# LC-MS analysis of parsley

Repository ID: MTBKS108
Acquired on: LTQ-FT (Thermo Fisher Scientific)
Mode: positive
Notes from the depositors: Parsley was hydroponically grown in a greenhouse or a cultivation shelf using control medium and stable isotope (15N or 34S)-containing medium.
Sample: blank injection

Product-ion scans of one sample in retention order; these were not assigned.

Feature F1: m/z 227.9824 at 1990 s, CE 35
BIG PEAKS	186.913
SMALL PEAKS	209.142	210.089

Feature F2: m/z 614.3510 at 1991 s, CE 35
BIG PEAKS	346.294	454.036	523.631	557.290	572.971	579.227	590.545	591.517	595.589	596.258	597.058	599.165	602.747	605.198	606.087
MID-SIZE PEAKS	219.004	288.019	309.337	464.441	469.443	484.528	493.937	532.322	567.744	574.020	583.747	584.952	592.864

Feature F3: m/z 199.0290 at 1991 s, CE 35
BIG PEAKS	157.916
MID-SIZE PEAKS	68.950	79.039	81.039	83.048	92.959	95.104	96.981	100.034	107.026	111.013	114.043	121.008	124.960	128.080	135.103	181.163
SMALL PEAKS	66.926	72.046	83.999	86.024	97.990	109.122	110.008	123.152	139.160	163.154	170.981

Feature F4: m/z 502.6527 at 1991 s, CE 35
BIG PEAKS	363.439	421.940	426.988	431.087	456.026	457.407	478.819	483.935	485.536	493.110
MID-SIZE PEAKS	215.170	290.359	341.111	400.455	406.128	413.294	420.942	423.165	428.166	438.013	440.281	445.505	462.081

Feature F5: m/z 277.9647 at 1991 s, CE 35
BIG PEAKS	235.198	236.846
MID-SIZE PEAKS	177.224	231.195	249.186	250.037	255.002	260.203
SMALL PEAKS	203.053	232.024	233.017

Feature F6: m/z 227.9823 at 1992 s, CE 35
BIG PEAKS	186.954
SMALL PEAKS	209.226	210.052

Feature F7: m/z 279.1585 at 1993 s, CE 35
BIG PEAKS	204.986
MID-SIZE PEAKS	148.968	166.993	201.124	237.882	261.052

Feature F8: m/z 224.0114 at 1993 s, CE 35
BIG PEAKS	182.874	207.058
MID-SIZE PEAKS	136.845	153.118	195.193	205.192	206.015	208.215
SMALL PEAKS	139.122	162.197	164.876	166.196	177.151	180.130	200.972	209.080	209.955

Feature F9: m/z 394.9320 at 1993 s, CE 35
BIG PEAKS	339.116	349.360	353.936	376.699	377.400
MID-SIZE PEAKS	149.021	151.932	154.037	158.094	175.227	202.900	267.170	283.233	293.199	294.287	299.322	300.103	311.147	313.378	318.953	337.833	356.234	364.768	372.104	386.016
SMALL PEAKS	218.200	305.964	348.656

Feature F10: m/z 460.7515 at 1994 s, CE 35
BIG PEAKS	415.489	419.222	424.340	443.285
MID-SIZE PEAKS	133.117	292.348	327.065	337.341	373.900	379.204	381.354	388.102	412.024	419.900	429.437	432.892	442.465	444.868
SMALL PEAKS	196.128	275.331	313.015	325.205	372.305	403.121	421.842	434.048	437.783

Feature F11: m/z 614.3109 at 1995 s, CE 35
BIG PEAKS	402.206	457.916	484.155	567.815	577.214	585.769	587.168	592.578	596.536
MID-SIZE PEAKS	273.068	315.078	355.068	483.136	500.977	504.195	509.755	547.519	556.884	572.500	573.431	597.661

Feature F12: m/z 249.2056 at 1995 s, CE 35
BIG PEAKS	172.973
MID-SIZE PEAKS	100.954	117.004	175.009	193.162	231.068
SMALL PEAKS	97.089	133.069	191.091	203.124	204.914	207.228	208.069

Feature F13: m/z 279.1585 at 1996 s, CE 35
BIG PEAKS	149.028	204.832
MID-SIZE PEAKS	167.020	238.016	261.115
SMALL PEAKS	237.059

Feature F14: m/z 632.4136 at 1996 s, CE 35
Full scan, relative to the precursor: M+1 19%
BIG PEAKS	207.025	263.277	354.837	439.324	529.131	545.621	585.990	613.489	617.100	619.100	620.365
MID-SIZE PEAKS	293.185	322.820	398.212	474.748	529.868	531.361	556.807	587.601	595.789	600.592	612.357	614.308	623.113

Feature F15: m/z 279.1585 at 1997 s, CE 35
BIG PEAKS	149.063	205.027
MID-SIZE PEAKS	167.010	260.986
SMALL PEAKS	238.008

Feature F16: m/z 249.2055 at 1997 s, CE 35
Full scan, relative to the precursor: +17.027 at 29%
BIG PEAKS	114.978	173.103
MID-SIZE PEAKS	100.958	117.035	175.025	193.031	231.170
SMALL PEAKS	191.070	203.052	204.992	208.005	208.980

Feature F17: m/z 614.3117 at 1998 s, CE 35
BIG PEAKS	307.370	444.870	540.890	543.232	549.772	552.956	573.170	578.112	583.829	595.766	596.443	597.557
MID-SIZE PEAKS	266.235	316.248	346.044	478.016	487.523	496.793	558.649	568.073	570.577	571.691	579.645	607.567

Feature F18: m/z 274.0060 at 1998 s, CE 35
BIG PEAKS	227.796	232.848	246.219	256.143
MID-SIZE PEAKS	92.915	161.152	163.134	164.005	165.084	166.942	171.121	175.079	180.151	193.203	194.773	195.872	199.122	201.219	202.201	203.150	212.158	214.832	215.987	217.111	218.226	229.088	230.157	250.950

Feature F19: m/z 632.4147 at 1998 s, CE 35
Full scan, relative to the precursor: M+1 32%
BIG PEAKS	207.131	263.333	586.207	590.992	613.732	617.171
MID-SIZE PEAKS	228.223	323.360	413.427	434.389	468.780	473.120	502.080	516.048	526.086	526.908	533.495	550.991	553.589	569.468	576.332	586.955	587.604	598.386	611.844

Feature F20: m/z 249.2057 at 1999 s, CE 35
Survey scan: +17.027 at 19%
BIG PEAKS	173.058
MID-SIZE PEAKS	101.065	114.880	117.080	175.052	193.134	207.958	221.082
SMALL PEAKS	203.023	207.133

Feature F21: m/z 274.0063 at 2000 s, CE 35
BIG PEAKS	232.959	255.198	256.134
MID-SIZE PEAKS	148.976	155.914	185.201	193.959	203.250	215.090	217.125	228.262	246.246	251.079	257.158
SMALL PEAKS	145.078	159.074	162.147	165.088	174.944	186.184	209.005	229.939	239.140	243.234	246.857

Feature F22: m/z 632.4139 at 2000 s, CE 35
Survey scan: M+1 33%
BIG PEAKS	207.168	263.256	475.111	481.282	585.813	601.999	614.888
MID-SIZE PEAKS	262.278	319.955	347.902	355.311	385.981	523.698	531.559	549.107	550.018	560.148	561.156	569.580	572.166	580.551	595.867	610.011	611.889	613.818	615.508	620.212	628.127

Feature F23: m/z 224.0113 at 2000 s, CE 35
BIG PEAKS	182.931
MID-SIZE PEAKS	152.073	153.077	180.052	194.889	196.135	200.904	206.213	207.198	208.168
SMALL PEAKS	108.113	166.054	167.077	177.104	181.131	205.005	209.149	209.932

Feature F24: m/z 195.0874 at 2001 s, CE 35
BIG PEAKS	138.016
MID-SIZE PEAKS	89.087	151.103	177.021
SMALL PEAKS	132.935	135.032	153.956	163.051

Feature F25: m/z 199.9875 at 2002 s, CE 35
BIG PEAKS	158.930

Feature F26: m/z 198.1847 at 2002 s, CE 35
BIG PEAKS	69.013	81.012	83.078	92.999	95.091	96.982	107.054	121.109	156.934
MID-SIZE PEAKS	67.052	70.981	72.011	78.946	85.067	86.074	96.096	100.042	105.067	105.909	109.055	111.033	114.091	124.912	128.135	135.062	139.063	163.113	180.039

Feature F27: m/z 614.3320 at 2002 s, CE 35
BIG PEAKS	221.210	310.896	572.686	595.533	596.688
MID-SIZE PEAKS	299.244	302.263	351.834	357.215	489.355	521.183	524.096	552.152	569.222	578.705	589.875	597.649	600.495	611.689

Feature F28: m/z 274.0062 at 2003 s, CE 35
BIG PEAKS	233.001	255.144	256.099
MID-SIZE PEAKS	80.977	95.038	122.016	173.175	177.217	183.809	190.105	199.081	203.261	204.143	210.948	213.150	227.260	228.069	229.190	230.268	239.106	244.122	245.128	246.186	253.140
SMALL PEAKS	161.183	185.208	201.137	214.944

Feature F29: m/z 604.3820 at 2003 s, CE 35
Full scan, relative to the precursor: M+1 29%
BIG PEAKS	207.184	263.241	475.099	530.985
MID-SIZE PEAKS	496.148	512.818	525.760	572.091	586.982
SMALL PEAKS	177.047	261.213	268.214	459.035	488.111	516.199	551.302	558.367	562.610	566.639	580.551

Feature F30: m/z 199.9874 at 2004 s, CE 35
BIG PEAKS	158.861

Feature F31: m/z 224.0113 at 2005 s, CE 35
BIG PEAKS	182.935
MID-SIZE PEAKS	151.983	153.100	206.049	207.151	208.080
SMALL PEAKS	121.050	138.104	144.044	164.078	164.898	194.971	208.869

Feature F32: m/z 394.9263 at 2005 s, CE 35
BIG PEAKS	150.136	293.024	310.769	339.068	341.172	353.358	354.178	366.774	370.414	375.984	377.199
MID-SIZE PEAKS	123.153	125.111	149.112	170.057	198.825	260.271	275.997	309.326	313.358	318.142	331.247	350.405	368.253	371.294	372.851	377.804	384.993

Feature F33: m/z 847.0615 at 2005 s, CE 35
BIG PEAKS	800.537	829.438	837.826
MID-SIZE PEAKS	671.728	704.838	760.759	775.294	810.756	819.683	830.047

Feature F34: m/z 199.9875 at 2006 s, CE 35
BIG PEAKS	158.878

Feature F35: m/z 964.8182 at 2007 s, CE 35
BIG PEAKS	902.150	917.479	946.910
MID-SIZE PEAKS	884.865	909.039	918.570

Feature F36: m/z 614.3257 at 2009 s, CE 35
BIG PEAKS	287.206	307.212	534.239	536.113	551.667	573.009	576.211	577.852	578.948	584.450	595.820	596.784	597.443	604.320
MID-SIZE PEAKS	369.300	375.367	462.079	555.402	567.490	569.113	571.071	586.357	595.072

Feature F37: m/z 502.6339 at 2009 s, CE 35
BIG PEAKS	458.869	470.105	479.222	484.347	485.318	492.965
MID-SIZE PEAKS	221.097	227.959	240.729	320.166	364.938	366.358	391.273	409.024	414.664	423.286	435.429	441.506	444.522	457.103	457.940	461.951	462.917	475.033	482.125
SMALL PEAKS	456.126

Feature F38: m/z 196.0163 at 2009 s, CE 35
BIG PEAKS	138.025	154.879
MID-SIZE PEAKS	110.047	139.139	151.947	162.984	178.129
SMALL PEAKS	123.964	133.076	149.059	172.842	177.109	184.057

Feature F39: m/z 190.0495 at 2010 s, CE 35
BIG PEAKS	148.995
MID-SIZE PEAKS	148.096	172.013	173.125
SMALL PEAKS	132.897	161.054	162.039	166.970

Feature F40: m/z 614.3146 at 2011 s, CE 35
BIG PEAKS	286.813	288.183	514.410	524.756	546.922	576.073	582.710	586.214	590.162	591.937	596.163
MID-SIZE PEAKS	363.215	446.001	462.828	465.461	474.385	484.064	528.650	535.568	560.713	567.951	578.997	606.706

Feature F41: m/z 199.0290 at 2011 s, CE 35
BIG PEAKS	158.002
MID-SIZE PEAKS	69.023	81.078	82.940	93.056	95.071	97.050	100.137	107.032	111.029	114.079	121.143	181.054
SMALL PEAKS	67.010	72.058	78.998	84.063	86.037	94.091	105.027	108.989	124.121	125.029	135.101	163.189	171.113	180.148

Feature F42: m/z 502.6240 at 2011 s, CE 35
BIG PEAKS	465.360	474.706	485.302
MID-SIZE PEAKS	203.122	242.071	268.182	320.148	334.276	358.094	389.930	417.847	455.961	458.853	460.254	482.028	484.274	487.105	493.900
SMALL PEAKS	310.359

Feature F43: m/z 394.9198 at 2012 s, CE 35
BIG PEAKS	265.112	339.019	353.243	353.923	372.882	377.422
MID-SIZE PEAKS	120.855	132.961	171.024	231.944	255.086	270.197	275.915	281.077	282.825	293.184	297.234	307.123	308.246	311.121	326.372	331.212	336.164	341.057	348.904	359.386	380.408	391.927

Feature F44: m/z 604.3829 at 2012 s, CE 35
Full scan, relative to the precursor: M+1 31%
BIG PEAKS	207.111	263.136	474.518	475.201	530.889
MID-SIZE PEAKS	375.056	513.689	525.020	559.156	568.890	577.059	586.046	589.072
SMALL PEAKS	398.669	400.305	432.300	438.339	531.792	547.460	551.082	561.659	579.016	580.705	587.074	595.332

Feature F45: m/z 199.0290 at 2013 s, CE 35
BIG PEAKS	157.918
MID-SIZE PEAKS	69.003	72.014	80.977	83.088	93.071	95.039	96.912	99.971	107.011	114.029	121.092	125.039	128.141	181.210
SMALL PEAKS	67.000	71.099	79.069	83.937	84.994	86.050	105.039	123.166	135.101	156.121	163.162	171.218

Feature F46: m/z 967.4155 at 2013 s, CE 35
BIG PEAKS	709.096	820.101	884.799	897.915	948.815
MID-SIZE PEAKS	895.682	920.283	924.177	938.412	939.846

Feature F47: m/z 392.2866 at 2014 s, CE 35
BIG PEAKS	149.013	150.193	166.959	374.078
MID-SIZE PEAKS	167.957	207.898	255.270	260.105	279.214	279.988	347.097	348.215	350.910	356.290	363.946	368.884	375.041	382.853
SMALL PEAKS	121.088	176.799	197.974	227.983	303.962	346.008	348.894	354.031	360.224	364.952

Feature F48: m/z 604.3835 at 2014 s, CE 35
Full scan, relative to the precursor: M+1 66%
BIG PEAKS	207.149	263.064	474.347	474.972	530.959	585.942
MID-SIZE PEAKS	295.229	473.414	475.582	525.029	531.650	557.804	558.963	560.128	573.877	581.960	587.515	590.311	595.206
SMALL PEAKS	177.182	179.078	394.861	488.892	516.904	520.711	529.857	563.283	576.170

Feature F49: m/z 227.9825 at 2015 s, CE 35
BIG PEAKS	186.974

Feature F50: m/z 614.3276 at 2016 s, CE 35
BIG PEAKS	538.680	568.019	569.858	582.926	591.618	592.594	594.566	596.066	597.050	605.152
MID-SIZE PEAKS	357.031	385.045	467.674	500.365	540.807	553.480	558.832	565.806	570.691	572.118	575.185	599.068

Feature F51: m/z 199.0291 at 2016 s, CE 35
BIG PEAKS	157.912
MID-SIZE PEAKS	66.952	68.977	81.004	83.020	92.953	95.030	96.947	100.059	106.958	111.091	114.099	121.093	128.106	163.177	180.167	181.098
SMALL PEAKS	70.992	72.063	79.081	86.095	97.937	104.900	109.061	124.093	124.973	135.004	139.048
